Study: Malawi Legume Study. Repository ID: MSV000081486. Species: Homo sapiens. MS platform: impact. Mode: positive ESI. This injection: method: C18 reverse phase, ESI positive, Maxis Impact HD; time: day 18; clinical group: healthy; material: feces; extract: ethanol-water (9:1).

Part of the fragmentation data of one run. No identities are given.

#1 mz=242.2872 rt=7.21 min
| m/z | rel. int. (%) |
| ----- | ----- |
| 184.889 | 9 |
| 184.980 | 9 |
| 191.966 | 10 |
| 242.287 | 100 |

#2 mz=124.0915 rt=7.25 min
| m/z | rel. int. (%) |
| ----- | ----- |
| 83.061 | 100 |
| 117.957 | 100 |

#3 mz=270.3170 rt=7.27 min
| m/z | rel. int. (%) |
| ----- | ----- |
| 94.036 | 8 |
| 151.109 | 4 |
| 162.089 | 7 |
| 189.106 | 5 |
| 195.206 | 5 |
| 201.003 | 4 |
| 212.816 | 4 |
| 229.224 | 5 |
| 233.226 | 5 |
| 235.203 | 5 |
| 270.320 | 100 |

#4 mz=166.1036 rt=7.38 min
| m/z | rel. int. (%) |
| ----- | ----- |
| 84.066 | 19 |
| 84.964 | 24 |
| 107.060 | 24 |
| 117.069 | 24 |
| 124.085 | 100 |
| 125.087 | 40 |
| 143.998 | 29 |
| 148.091 | 20 |
| 151.830 | 26 |

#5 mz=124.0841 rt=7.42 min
| m/z | rel. int. (%) |
| ----- | ----- |
| 83.063 | 7 |
| 84.946 | 5 |
| 122.085 | 5 |
| 124.087 | 100 |

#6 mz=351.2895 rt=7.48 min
| m/z | rel. int. (%) |
| ----- | ----- |
| 77.004 | 8 |
| 147.020 | 9 |
| 151.096 | 8 |
| 175.115 | 10 |
| 184.071 | 11 |
| 220.142 | 11 |
| 239.144 | 8 |
| 264.271 | 24 |
| 292.253 | 9 |
| 293.134 | 11 |
| 331.303 | 16 |
| 349.165 | 8 |
| 349.206 | 9 |
| 351.289 | 100 |

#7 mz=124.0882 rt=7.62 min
| m/z | rel. int. (%) |
| ----- | ----- |
| 83.063 | 4 |
| 97.080 | 5 |
| 124.089 | 100 |

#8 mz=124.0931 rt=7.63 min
| m/z | rel. int. (%) |
| ----- | ----- |
| 83.060 | 100 |
| 107.060 | 83 |
| 108.060 | 75 |
| 116.974 | 88 |

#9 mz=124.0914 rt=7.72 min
| m/z | rel. int. (%) |
| ----- | ----- |
| 107.061 | 3 |
| 115.969 | 2 |
| 124.087 | 100 |

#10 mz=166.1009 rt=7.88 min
| m/z | rel. int. (%) |
| ----- | ----- |
| 80.948 | 5 |
| 83.060 | 17 |
| 85.039 | 8 |
| 102.970 | 7 |
| 120.059 | 14 |
| 122.084 | 9 |
| 124.061 | 7 |
| 124.088 | 95 |
| 126.963 | 5 |
| 150.066 | 10 |
| 151.016 | 9 |
| 166.098 | 100 |

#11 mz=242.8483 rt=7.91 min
| m/z | rel. int. (%) |
| ----- | ----- |
| 130.965 | 41 |
| 180.911 | 61 |
| 184.888 | 100 |
| 226.221 | 50 |

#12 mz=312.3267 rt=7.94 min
| m/z | rel. int. (%) |
| ----- | ----- |
| 88.038 | 6 |
| 88.076 | 7 |
| 105.035 | 13 |
| 141.134 | 6 |
| 168.041 | 6 |
| 184.890 | 7 |
| 203.094 | 7 |
| 232.218 | 11 |
| 243.849 | 7 |
| 268.091 | 6 |
| 286.128 | 6 |
| 310.305 | 6 |
| 310.797 | 7 |
| 312.325 | 100 |
